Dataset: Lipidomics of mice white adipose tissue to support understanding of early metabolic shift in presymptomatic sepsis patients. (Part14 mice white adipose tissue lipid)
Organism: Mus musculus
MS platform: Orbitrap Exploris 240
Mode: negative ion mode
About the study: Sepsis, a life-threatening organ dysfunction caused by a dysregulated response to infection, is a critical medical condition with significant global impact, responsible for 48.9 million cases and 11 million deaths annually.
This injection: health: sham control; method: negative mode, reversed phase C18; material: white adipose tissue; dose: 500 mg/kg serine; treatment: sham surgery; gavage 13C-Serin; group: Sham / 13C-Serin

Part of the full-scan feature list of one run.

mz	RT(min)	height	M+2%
876.687	13.61	2.9e5	-
1229.209	13.61	2.6e5	-
846.563	13.61	2.5e5	-
1097.200	13.61	2.4e5	-
1300.166	13.61	2.3e5	-
1303.168	13.61	2.1e5	-
1232.207	13.61	1.6e5	-
1222.183	13.61	1.5e5	-
660.592	13.62	9.6e5	-
918.624	13.62	9.0e5	-
1056.622	13.62	2.8e5	-
1227.210	13.62	2.5e5	-
863.651	13.62	2.4e5	-
1071.167	13.62	1.9e5	-
850.653	13.62	1.7e5	-
1267.169	13.63	8.8e5	35
1255.148	13.63	8.8e5	47
1179.178	13.63	5.7e5	-
1252.147	13.63	5.7e5	-
902.610	13.63	5.5e5	-
940.670	13.63	3.7e5	-
967.633	13.63	3.2e5	-
824.593	13.63	1.5e5	-
906.229	13.64	3.9e5	-
805.516	13.64	3.3e5	-
861.184	13.64	3.1e5	-
1020.222	13.64	2.8e5	-
691.533	13.64	1.7e5	-
723.589	13.65	9.9e5	-
1030.158	13.65	4.4e5	-
754.575	13.65	4.4e5	-
1099.192	13.65	3.7e5	54
795.487	13.65	3.5e5	-
1098.202	13.65	2.5e5	-
1099.271	13.65	2.1e5	-
785.457	13.65	1.5e5	-
752.640	13.65	1.4e5	-
743.615	13.66	4.0e5	-
729.473	13.66	3.6e5	-
738.371	13.66	3.1e5	-
821.631	13.66	2.5e5	-
740.368	13.66	2.3e5	-
657.512	13.66	1.8e5	-
748.399	13.66	1.7e5	-
1161.232	13.67	7.7e5	-
870.667	13.67	7.4e5	-
794.612	13.67	7.1e5	-
870.621	13.67	7.0e5	-
716.596	13.67	6.5e5	42
1160.238	13.67	6.4e5	-
1159.238	13.67	5.3e5	-
728.340	13.67	3.8e5	-
730.338	13.67	3.7e5	-
748.609	13.67	2.8e5	-
1228.223	13.67	2.3e5	-
738.580	13.67	1.7e5	-
816.598	13.67	1.5e5	-
695.541	13.67	1.3e5	-
928.624	13.68	4.6e5	19
912.640	13.68	3.9e5	-
661.557	13.68	1.7e5	-
1277.100	13.69	4.0e5	-
887.688	13.69	3.2e5	-
954.639	13.69	2.3e5	-
780.588	13.69	2.1e5	-
996.612	13.69	1.6e5	-
934.577	13.69	1.4e5	-
674.586	13.70	4.4e5	40
831.611	13.70	2.7e5	22
866.588	13.70	2.7e5	-
850.606	13.70	1.5e5	-
684.614	13.71	8.6e5	13
701.605	13.71	5.0e5	-
752.602	13.71	4.5e5	16
872.621	13.71	2.7e5	-
779.620	13.71	2.5e5	-
210.950	13.71	2.4e5	-
754.356	13.71	2.1e5	81
229.874	13.71	1.3e5	-
808.627	13.73	3.6e5	-
740.641	13.74	8.3e5	12
846.605	13.74	7.7e5	16
730.612	13.74	3.8e5	50
862.675	13.74	2.0e5	-
1004.657	13.74	2.0e5	-
1206.061	13.74	1.6e5	81
804.372	13.74	1.4e5	109
978.641	13.75	3.9e5	-
875.686	13.75	3.6e5	19
256.955	13.75	2.2e5	-
900.625	13.75	1.8e5	-
229.921	13.75	1.7e5	-
639.127	13.76	9.6e5	43
1028.160	13.76	8.2e5	-
1019.221	13.76	6.5e5	73
903.716	13.76	4.7e5	-
894.622	13.76	3.1e5	-
239.949	13.76	2.5e5	-
782.369	13.76	2.4e5	-
780.371	13.76	2.3e5	-
